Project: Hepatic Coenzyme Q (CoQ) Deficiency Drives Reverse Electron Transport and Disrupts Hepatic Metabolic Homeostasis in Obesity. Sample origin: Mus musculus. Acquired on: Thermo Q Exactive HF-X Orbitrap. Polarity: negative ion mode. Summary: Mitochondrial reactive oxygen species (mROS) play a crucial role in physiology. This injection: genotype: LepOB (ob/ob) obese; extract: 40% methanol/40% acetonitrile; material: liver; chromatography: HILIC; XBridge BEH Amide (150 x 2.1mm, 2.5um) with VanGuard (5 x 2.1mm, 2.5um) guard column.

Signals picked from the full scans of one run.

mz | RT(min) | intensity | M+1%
136.863 | 13.81 | 1.4e5 | -
94.998 | 13.90 | 1.2e4 | -
230.767 | 13.93 | 9.6e4 | -
114.921 | 13.93 | 8.6e4 | -
221.801 | 13.93 | 7.1e4 | -
138.860 | 13.93 | 3.3e4 | -
178.816 | 13.93 | 1.8e4 | -
246.849 | 13.93 | 1.2e4 | -
134.867 | 13.95 | 2.9e4 | -
172.918 | 13.95 | 1.3e4 | -
114.920 | 13.98 | 5.3e4 | -
116.899 | 13.98 | 4.4e4 | -
180.935 | 13.98 | 2.1e4 | -
216.796 | 13.98 | 1.3e4 | -
232.764 | 14.00 | 1.4e5 | -
234.762 | 14.00 | 8.9e4 | -
116.900 | 14.00 | 7.3e4 | -
160.908 | 14.00 | 4.9e4 | -
192.879 | 14.00 | 2.7e4 | -
118.897 | 14.00 | 2.4e4 | -
214.798 | 14.00 | 2.1e4 | -
336.776 | 14.00 | 1.8e4 | -
172.999 | 14.00 | 1.4e4 | -
94.997 | 14.00 | 1.3e4 | -
212.801 | 14.02 | 2.0e4 | -
294.765 | 14.02 | 1.3e4 | -
207.830 | 14.05 | 2.1e4 | -
158.910 | 14.08 | 1.3e5 | -
181.917 | 14.10 | 1.4e4 | -
146.966 | 14.13 | 2.6e4 | -
236.759 | 14.23 | 2.8e4 | -
159.887 | 14.23 | 2.7e4 | -
178.985 | 14.23 | 1.8e4 | -
172.999 | 14.33 | 1.3e4 | -
176.818 | 14.35 | 1.3e4 | -
179.038 | 14.42 | 5.7e4 | -
94.997 | 14.42 | 1.4e4 | -
236.992 | 14.47 | 1.8e4 | -
334.778 | 14.47 | 1.3e4 | -
240.964 | 14.49 | 1.5e5 | -
158.910 | 14.49 | 1.1e5 | -
96.977 | 14.49 | 1.0e5 | -
96.970 | 14.49 | 9.3e4 | -
179.038 | 14.49 | 6.9e4 | 7
77.970 | 14.49 | 2.7e4 | -
446.876 | 14.49 | 1.8e4 | -
462.908 | 14.49 | 1.6e4 | -
136.863 | 14.52 | 1.5e5 | -
176.984 | 14.52 | 9.6e4 | -
203.835 | 14.52 | 7.7e4 | -
223.799 | 14.52 | 6.9e4 | -
205.833 | 14.52 | 6.8e4 | -
346.929 | 14.52 | 6.7e4 | -
304.918 | 14.52 | 5.7e4 | -
362.960 | 14.52 | 5.2e4 | -
264.926 | 14.52 | 5.0e4 | -
156.944 | 14.52 | 4.1e4 | -
225.796 | 14.52 | 4.0e4 | -
428.932 | 14.52 | 3.1e4 | -
116.918 | 14.52 | 2.7e4 | -
182.989 | 14.52 | 2.4e4 | -
178.985 | 14.52 | 2.1e4 | -
311.902 | 14.52 | 1.7e4 | -
135.093 | 14.52 | 1.5e4 | -
141.108 | 14.52 | 1.3e4 | -
140.925 | 14.52 | 1.2e4 | -
172.833 | 14.52 | 1.2e4 | -
80.012 | 14.54 | 1.3e4 | -
217.061 | 14.54 | 1.3e4 | -
206.950 | 14.57 | 2.5e4 | -
298.901 | 14.59 | 1.5e4 | -
172.917 | 14.61 | 1.7e4 | -
216.944 | 14.61 | 1.4e4 | -
214.833 | 14.64 | 2.0e4 | -
94.998 | 14.69 | 1.4e4 | -
198.954 | 14.76 | 8.5e4 | -
140.987 | 14.76 | 2.0e4 | -
192.949 | 14.78 | 1.5e4 | -
280.957 | 14.83 | 1.1e5 | -
322.968 | 14.83 | 9.5e4 | -
96.970 | 14.83 | 8.1e4 | -
134.973 | 14.83 | 2.9e4 | -
94.964 | 14.83 | 1.5e4 | -
82.030 | 14.85 | 8.9e4 | -
386.921 | 14.85 | 3.4e4 | -
156.999 | 14.85 | 2.2e4 | -
262.908 | 14.85 | 1.9e4 | -
238.946 | 14.90 | 2.2e4 | -
134.866 | 14.92 | 8.9e4 | -
141.047 | 14.92 | 1.6e4 | -
158.910 | 14.98 | 1.0e5 | -
94.998 | 14.98 | 1.5e4 | -
168.949 | 14.98 | 1.2e4 | -
136.863 | 15.00 | 1.5e5 | -
222.915 | 15.00 | 2.5e4 | -
158.910 | 15.11 | 8.6e4 | -
136.863 | 15.24 | 1.5e5 | -
158.910 | 15.24 | 9.3e4 | -
364.873 | 15.24 | 1.4e4 | -
340.912 | 15.29 | 3.4e4 | -
380.904 | 15.32 | 2.9e4 | -
257.999 | 15.36 | 1.2e4 | -
217.061 | 15.39 | 2.2e4 | -
156.997 | 15.41 | 2.2e4 | -
496.988 | 15.41 | 1.6e4 | -
504.918 | 15.41 | 1.3e4 | -
141.048 | 15.41 | 1.3e4 | -
220.996 | 15.44 | 1.4e5 | 7
374.993 | 15.44 | 1.3e5 | 11
332.982 | 15.44 | 7.3e4 | 10
381.010 | 15.44 | 5.9e4 | 11
240.871 | 15.44 | 4.3e4 | -
356.943 | 15.44 | 3.8e4 | -
202.027 | 15.44 | 2.5e4 | -
234.872 | 15.44 | 2.2e4 | -
237.871 | 15.44 | 2.1e4 | -
239.872 | 15.44 | 1.7e4 | -
232.929 | 15.44 | 1.6e4 | -
556.943 | 15.44 | 1.3e4 | -
236.972 | 15.44 | 1.3e4 | -
520.949 | 15.44 | 1.2e4 | -
290.971 | 15.47 | 6.5e4 | 8
274.940 | 15.47 | 3.4e4 | -
422.915 | 15.47 | 3.0e4 | -
438.946 | 15.47 | 2.9e4 | -
238.870 | 15.47 | 2.7e4 | -
480.957 | 15.47 | 2.2e4 | -
242.873 | 15.47 | 1.5e4 | -
177.949 | 15.47 | 1.4e4 | -
315.927 | 15.47 | 1.3e4 | -
562.960 | 15.47 | 1.2e4 | -
236.916 | 15.49 | 1.3e5 | -
238.912 | 15.49 | 8.0e4 | -
178.945 | 15.49 | 6.4e4 | -
398.954 | 15.49 | 4.4e4 | 11
248.961 | 15.49 | 4.3e4 | -
414.985 | 15.49 | 4.2e4 | 15
456.996 | 15.49 | 3.7e4 | -
294.942 | 15.49 | 3.6e4 | -
296.937 | 15.49 | 2.6e4 | -
156.943 | 15.49 | 2.4e4 | -
314.894 | 15.49 | 2.3e4 | -
136.975 | 15.49 | 2.0e4 | -
316.951 | 15.49 | 1.9e4 | -
237.916 | 15.49 | 1.8e4 | -
260.953 | 15.49 | 1.8e4 | -
240.908 | 15.49 | 1.4e4 | -
580.905 | 15.49 | 1.4e4 | -
200.986 | 15.49 | 1.4e4 | -
192.912 | 15.51 | 1.3e5 | -
273.891 | 15.51 | 1.0e5 | -
114.934 | 15.51 | 6.9e4 | -
236.953 | 15.51 | 6.3e4 | -
196.902 | 15.51 | 5.5e4 | -
255.881 | 15.51 | 4.9e4 | -
144.916 | 15.51 | 4.6e4 | -
118.927 | 15.51 | 4.5e4 | -
178.986 | 15.51 | 4.2e4 | -
177.903 | 15.51 | 3.3e4 | -
235.974 | 15.51 | 3.3e4 | -
273.883 | 15.51 | 3.3e4 | -
175.953 | 15.51 | 2.8e4 | -
274.879 | 15.51 | 2.7e4 | -
141.921 | 15.51 | 2.1e4 | -
100.926 | 15.51 | 2.1e4 | -
216.945 | 15.51 | 2.0e4 | -
274.891 | 15.51 | 1.8e4 | -
352.857 | 15.51 | 1.8e4 | -
187.906 | 15.51 | 1.6e4 | -
196.905 | 15.51 | 1.6e4 | -
145.914 | 15.51 | 1.5e4 | -
351.869 | 15.51 | 1.4e4 | -
78.959 | 15.53 | 1.0e5 | -
254.959 | 15.53 | 2.7e4 | -
276.941 | 15.53 | 2.1e4 | -
191.020 | 15.56 | 7.0e4 | -
505.989 | 15.56 | 1.2e4 | -
195.051 | 15.58 | 5.4e4 | -
178.973 | 15.58 | 2.6e4 | -
174.947 | 15.58 | 1.6e4 | -
172.918 | 15.63 | 2.3e4 | -
178.984 | 15.71 | 5.5e4 | -
221.031 | 15.71 | 4.6e4 | -
154.062 | 15.71 | 2.2e4 | -
173.082 | 15.71 | 1.8e4 | -
94.998 | 15.80 | 1.9e4 | -
227.005 | 15.83 | 5.5e4 | -
172.999 | 15.83 | 3.0e4 | -
250.982 | 15.88 | 2.1e4 | -
94.964 | 15.90 | 1.7e4 | -
96.970 | 15.97 | 1.3e5 | -
244.961 | 15.97 | 3.6e4 | -
172.917 | 15.99 | 3.3e4 | -
178.984 | 16.02 | 5.1e4 | -
194.940 | 16.02 | 1.5e4 | -
276.943 | 16.02 | 1.5e4 | -
173.041 | 16.06 | 1.5e4 | -
121.014 | 16.06 | 1.2e4 | -
94.997 | 16.09 | 1.8e4 | -
168.981 | 16.16 | 1.9e4 | -
173.082 | 16.18 | 2.0e4 | -
172.833 | 16.18 | 1.9e4 | -
96.978 | 16.25 | 1.4e5 | -
179.038 | 16.25 | 8.4e4 | -
234.976 | 16.25 | 5.0e4 | -
121.014 | 16.25 | 1.3e4 | -
94.998 | 16.28 | 1.8e4 | -
272.883 | 16.33 | 1.3e5 | -
273.883 | 16.35 | 2.7e4 | -
350.861 | 16.35 | 2.7e4 | 29
172.917 | 16.37 | 3.0e4 | -
173.000 | 16.56 | 3.1e4 | -
94.998 | 16.56 | 2.3e4 | -
96.977 | 16.58 | 1.5e5 | -
178.984 | 16.64 | 4.0e4 | -
112.923 | 16.77 | 7.9e4 | -
156.005 | 16.77 | 2.6e4 | -
156.999 | 16.80 | 3.3e4 | -
121.014 | 16.94 | 1.3e4 | -
94.997 | 17.01 | 2.4e4 | -
114.902 | 17.03 | 9.2e4 | -
172.918 | 17.06 | 2.6e4 | -
156.999 | 17.08 | 3.7e4 | -
161.046 | 17.08 | 2.6e4 | -
178.985 | 17.08 | 2.6e4 | -
94.964 | 17.08 | 2.2e4 | -
121.014 | 17.08 | 1.3e4 | -
178.984 | 17.14 | 3.3e4 | -
173.041 | 17.14 | 1.4e4 | -
94.998 | 17.23 | 2.3e4 | -
100.986 | 17.25 | 1.4e5 | -
96.970 | 17.25 | 7.9e4 | -
173.082 | 17.25 | 2.1e4 | -
196.905 | 17.25 | 1.3e4 | -
172.918 | 17.32 | 2.3e4 | -
82.030 | 17.34 | 7.9e4 | -
304.918 | 17.42 | 5.2e4 | -
144.976 | 17.42 | 4.0e4 | -
370.890 | 17.42 | 2.4e4 | -
94.997 | 17.42 | 1.8e4 | -
352.946 | 17.42 | 1.6e4 | -
216.924 | 17.55 | 1.5e4 | -
175.962 | 17.55 | 1.4e4 | -
434.932 | 17.55 | 1.3e4 | -
252.970 | 17.57 | 1.1e5 | 5
198.954 | 17.57 | 8.8e4 | -
98.972 | 17.57 | 8.0e4 | -
214.985 | 17.57 | 5.8e4 | -
121.014 | 17.57 | 1.8e4 | -
172.875 | 17.57 | 1.7e4 | -
298.901 | 17.57 | 1.5e4 | -
196.910 | 17.57 | 1.4e4 | -
270.926 | 17.60 | 3.0e4 | -
221.082 | 17.60 | 2.1e4 | -
238.946 | 17.60 | 1.8e4 | -
255.881 | 17.60 | 1.6e4 | -
172.876 | 17.64 | 1.4e4 | -
175.955 | 17.69 | 2.2e4 | -
95.014 | 17.73 | 1.4e4 | -
114.902 | 17.75 | 9.7e4 | -
214.969 | 17.75 | 2.0e4 | -
173.041 | 17.75 | 1.6e4 | -
178.984 | 17.78 | 4.5e4 | -
244.961 | 17.78 | 3.2e4 | -
94.998 | 17.78 | 2.7e4 | -
233.979 | 17.82 | 6.3e4 | 24
293.946 | 17.82 | 4.4e4 | 16
94.946 | 17.82 | 1.3e4 | -
156.945 | 17.84 | 1.2e5 | -
112.923 | 17.84 | 1.0e5 | -
311.902 | 17.84 | 1.0e5 | -
312.899 | 17.84 | 7.1e4 | -
293.891 | 17.84 | 7.1e4 | 13
198.966 | 17.84 | 3.6e4 | -
257.016 | 17.84 | 3.4e4 | -
304.928 | 17.84 | 2.2e4 | -
136.936 | 17.84 | 2.1e4 | -
154.062 | 17.84 | 1.7e4 | -
204.971 | 17.87 | 1.5e5 | -
286.974 | 17.87 | 4.2e4 | -
136.991 | 17.87 | 4.0e4 | -
78.967 | 17.87 | 3.9e4 | -
94.997 | 17.87 | 3.5e4 | -
352.929 | 17.87 | 2.9e4 | -
372.866 | 17.87 | 2.8e4 | -
192.949 | 17.87 | 2.7e4 | -
167.984 | 17.87 | 2.6e4 | -
94.965 | 17.87 | 2.5e4 | -
288.909 | 17.87 | 2.2e4 | -
328.985 | 17.87 | 2.1e4 | -
430.836 | 17.87 | 2.0e4 | -
121.014 | 17.87 | 2.0e4 | -
226.951 | 17.87 | 1.6e4 | -
314.944 | 17.87 | 1.4e4 | -
316.982 | 17.87 | 1.3e4 | -
184.995 | 17.87 | 1.2e4 | -
252.979 | 17.87 | 1.2e4 | -
114.902 | 17.89 | 1.4e5 | -
257.961 | 17.89 | 2.4e4 | -
180.840 | 17.89 | 1.3e4 | -
286.912 | 17.91 | 4.3e4 | -
175.962 | 17.91 | 1.6e4 | -
233.983 | 17.91 | 1.4e4 | -
95.985 | 17.91 | 1.2e4 | -
134.866 | 17.93 | 1.5e5 | -
179.038 | 17.93 | 1.1e5 | -
197.994 | 17.93 | 9.5e4 | -
334.939 | 17.93 | 8.1e4 | 18
156.002 | 17.93 | 7.6e4 | -
210.959 | 17.93 | 7.1e4 | -
178.984 | 17.93 | 5.9e4 | -
270.943 | 17.93 | 5.8e4 | -
264.926 | 17.93 | 4.8e4 | -
371.869 | 17.93 | 4.5e4 | -
156.999 | 17.93 | 4.4e4 | -
158.909 | 17.93 | 3.5e4 | -
336.964 | 17.93 | 3.1e4 | -
175.955 | 17.93 | 3.0e4 | -
314.928 | 17.93 | 2.5e4 | -
358.946 | 17.93 | 2.2e4 | -
316.936 | 17.93 | 1.8e4 | -
316.928 | 17.93 | 1.7e4 | -
274.952 | 17.93 | 1.7e4 | -
182.933 | 17.93 | 1.4e4 | -
364.889 | 17.93 | 1.4e4 | -
220.945 | 17.93 | 1.3e4 | -
270.857 | 17.93 | 1.2e4 | -
198.991 | 17.96 | 6.4e4 | -
276.943 | 17.96 | 5.3e4 | -
294.888 | 17.96 | 5.0e4 | -
172.916 | 17.96 | 4.1e4 | -
121.014 | 17.96 | 2.8e4 | -
180.935 | 17.96 | 2.6e4 | -
394.905 | 17.96 | 1.9e4 | -
258.987 | 17.96 | 1.7e4 | -
172.876 | 17.96 | 1.3e4 | -
374.895 | 17.96 | 1.3e4 | -
214.914 | 17.96 | 1.3e4 | -
256.961 | 18.03 | 1.4e5 | -
197.998 | 18.06 | 2.8e4 | -
95.014 | 18.06 | 1.9e4 | -
258.958 | 18.06 | 1.8e4 | -
103.957 | 18.08 | 1.4e5 | -
94.997 | 18.10 | 3.9e4 | -
96.985 | 18.13 | 5.6e4 | -
255.961 | 18.13 | 1.7e4 | -
194.877 | 18.13 | 1.4e4 | -
94.964 | 18.16 | 3.8e4 | -
94.947 | 18.16 | 1.4e4 | -
194.940 | 18.18 | 7.5e4 | -
294.765 | 18.23 | 2.3e4 | -
292.767 | 18.23 | 1.5e4 | -
336.910 | 18.23 | 1.3e4 | -
96.985 | 18.28 | 5.7e4 | -
148.907 | 18.28 | 2.9e4 | -
336.899 | 18.28 | 2.1e4 | -
78.967 | 18.30 | 5.8e4 | -
177.983 | 18.30 | 1.5e4 | -
198.966 | 18.33 | 9.4e4 | -
77.970 | 18.33 | 6.7e4 | -
156.944 | 18.33 | 6.4e4 | -
207.830 | 18.33 | 5.7e4 | -
150.938 | 18.33 | 4.3e4 | -
105.936 | 18.33 | 2.9e4 | -
311.169 | 18.33 | 2.0e4 | -
196.867 | 18.33 | 1.7e4 | -
278.997 | 18.35 | 2.1e4 | -
194.869 | 18.35 | 2.0e4 | -
80.012 | 18.35 | 1.5e4 | -
94.947 | 18.38 | 1.8e4 | -
157.872 | 18.40 | 1.5e4 | -
398.873 | 18.42 | 1.4e4 | -
94.998 | 18.45 | 3.2e4 | -
201.020 | 18.45 | 2.4e4 | -
209.828 | 18.45 | 1.5e4 | -
212.075 | 18.45 | 1.4e4 | -
234.933 | 18.48 | 3.9e4 | -
116.935 | 18.48 | 2.4e4 | -
254.907 | 18.48 | 1.7e4 | -
146.909 | 18.50 | 7.4e4 | -
182.989 | 18.50 | 6.4e4 | -
114.936 | 18.50 | 5.1e4 | -
94.964 | 18.50 | 3.6e4 | -
172.917 | 18.50 | 2.2e4 | -
137.028 | 18.50 | 1.8e4 | -
169.979 | 18.50 | 1.3e4 | -
124.007 | 18.50 | 1.3e4 | -
296.763 | 18.50 | 1.3e4 | -
95.015 | 18.50 | 1.2e4 | -
137.908 | 18.50 | 1.2e4 | -
156.944 | 18.52 | 4.6e4 | -
214.833 | 18.52 | 2.7e4 | -
216.924 | 18.52 | 1.6e4 | -
176.929 | 18.52 | 1.3e4 | -
148.907 | 18.57 | 2.8e4 | -
187.101 | 18.57 | 1.2e4 | -
322.886 | 18.60 | 1.6e4 | -
172.918 | 18.60 | 1.6e4 | -
180.942 | 18.60 | 1.4e4 | -
683.585 | 18.60 | 1.3e4 | -
